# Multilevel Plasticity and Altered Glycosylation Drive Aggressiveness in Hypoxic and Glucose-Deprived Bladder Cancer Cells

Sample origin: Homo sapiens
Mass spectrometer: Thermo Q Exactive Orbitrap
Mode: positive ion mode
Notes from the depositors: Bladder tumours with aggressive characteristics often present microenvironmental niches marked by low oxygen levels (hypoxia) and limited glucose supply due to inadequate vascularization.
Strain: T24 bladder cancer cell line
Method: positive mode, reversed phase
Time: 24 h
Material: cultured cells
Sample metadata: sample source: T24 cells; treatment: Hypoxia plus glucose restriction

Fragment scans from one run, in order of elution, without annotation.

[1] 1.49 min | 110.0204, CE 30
67.055:5 68.983:4 72.938:4 77.999:23 87.005:100 96.010:6

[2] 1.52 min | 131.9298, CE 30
71.930:6 72.938:100 86.097:85 89.940:11 90.904:9 90.948:7 113.964:35

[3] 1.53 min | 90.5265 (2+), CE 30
56.966:100 58.505:6 65.039:4 67.511:18 71.030:3 72.082:7 72.938:8 73.049:6 76.516:5 79.019:10 88.024:5

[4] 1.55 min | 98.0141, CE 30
56.966:9 71.941:5 72.938:22 74.998:8 78.000:20 81.071:3 86.007:4 87.005:100 96.010:4

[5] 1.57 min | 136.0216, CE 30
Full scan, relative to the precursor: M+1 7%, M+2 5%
109.011:2 136.022:100

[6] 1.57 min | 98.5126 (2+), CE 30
56.966:9 71.941:6 72.938:21 74.999:7 78.000:20 79.055:11 81.071:33 86.506:10 87.005:84 87.507:4 96.010:4 108.959:7 112.967:12 113.964:100 131.974:18

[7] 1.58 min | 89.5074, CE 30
56.966:7 72.045:100 72.082:3 72.938:6 73.048:4 87.005:5

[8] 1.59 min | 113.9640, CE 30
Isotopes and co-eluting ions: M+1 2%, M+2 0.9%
69.071:5 72.938:100 79.055:6 113.964:8

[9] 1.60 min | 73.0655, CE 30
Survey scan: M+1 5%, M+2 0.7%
53.003:5 55.019:2 55.055:10 57.845:2 64.331:2 68.304:2 73.066:100

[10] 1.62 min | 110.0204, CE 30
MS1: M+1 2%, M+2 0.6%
72.938:6 74.998:4 77.999:21 87.005:100 96.010:5

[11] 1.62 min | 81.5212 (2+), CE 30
53.003:3 53.039:15 56.966:55 60.958:6 63.007:21 64.015:4 65.994:68 66.047:3 67.511:7 71.030:22 76.976:4 79.055:100

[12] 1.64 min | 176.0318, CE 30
72.938:3 106.993:5 120.081:100 128.951:4 130.966:3 133.085:5 135.005:11 149.023:4 153.016:31 154.995:8 164.970:4 171.026:26 173.006:11

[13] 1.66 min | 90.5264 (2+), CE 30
56.966:100 58.506:7 67.511:13 70.013:5 72.082:5 72.938:5 73.049:4 76.516:5 79.019:11

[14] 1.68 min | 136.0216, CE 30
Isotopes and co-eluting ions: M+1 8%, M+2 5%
109.011:1 136.022:100

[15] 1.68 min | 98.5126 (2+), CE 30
56.966:10 71.941:4 72.938:19 74.998:6 78.000:22 79.055:8 81.071:28 86.506:10 87.005:76 87.507:4 108.959:5 112.967:13 113.964:100 131.974:20

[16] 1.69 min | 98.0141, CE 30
56.966:11 71.941:9 72.938:22 74.998:9 77.999:25 87.005:100 96.010:5

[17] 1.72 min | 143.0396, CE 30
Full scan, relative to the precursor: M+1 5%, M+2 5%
60.987:45 78.998:19 84.960:47 97.008:8 102.014:48 120.024:100

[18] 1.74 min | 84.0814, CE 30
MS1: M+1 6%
56.966:21 63.024:11 71.953:55 72.029:100

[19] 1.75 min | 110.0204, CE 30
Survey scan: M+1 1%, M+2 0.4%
72.938:5 78.000:21 87.005:100 96.010:4

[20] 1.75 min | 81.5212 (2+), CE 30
53.003:5 53.040:12 56.479:4 56.966:77 59.522:4 60.959:4 61.998:4 63.007:27 63.796:4 65.994:65 67.511:10 71.030:39 79.055:100 111.883:5 117.620:6 158.048:6

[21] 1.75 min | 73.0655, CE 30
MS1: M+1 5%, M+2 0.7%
53.003:3 53.131:2 55.019:2 55.055:9 73.066:100

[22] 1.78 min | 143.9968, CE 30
60.987:17 78.998:7 84.045:4 84.960:100 97.008:3 102.014:12 120.024:29 121.008:3 121.027:3

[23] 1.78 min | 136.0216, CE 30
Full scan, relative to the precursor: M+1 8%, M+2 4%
109.011:2 136.022:100

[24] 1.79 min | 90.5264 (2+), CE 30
56.966:100 58.505:8 67.511:14 70.013:5 72.082:5 72.938:3 73.048:6 76.516:7 79.019:14 88.024:3

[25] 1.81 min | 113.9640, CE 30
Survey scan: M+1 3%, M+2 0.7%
69.071:5 72.938:100 79.055:7 96.081:4 113.964:9

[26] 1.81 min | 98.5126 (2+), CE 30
56.966:11 71.941:4 72.938:20 74.998:6 78.000:18 79.055:8 81.071:24 86.506:8 87.005:85 87.506:4 96.010:3 108.959:6 112.967:11 113.964:100 114.966:3 131.975:16

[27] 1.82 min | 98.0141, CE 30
56.966:12 71.941:7 72.938:21 74.998:11 77.999:24 86.007:4 87.005:100 96.010:4

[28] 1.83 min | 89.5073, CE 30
56.966:7 72.045:100 72.082:4 72.938:7 73.049:5 87.005:5

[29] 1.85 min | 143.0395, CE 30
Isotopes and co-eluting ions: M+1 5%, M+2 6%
60.987:51 78.998:18 84.960:38 97.008:6 102.014:53 120.024:100

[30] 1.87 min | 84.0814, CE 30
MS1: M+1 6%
55.055:11 56.966:70 71.953:100 72.029:89
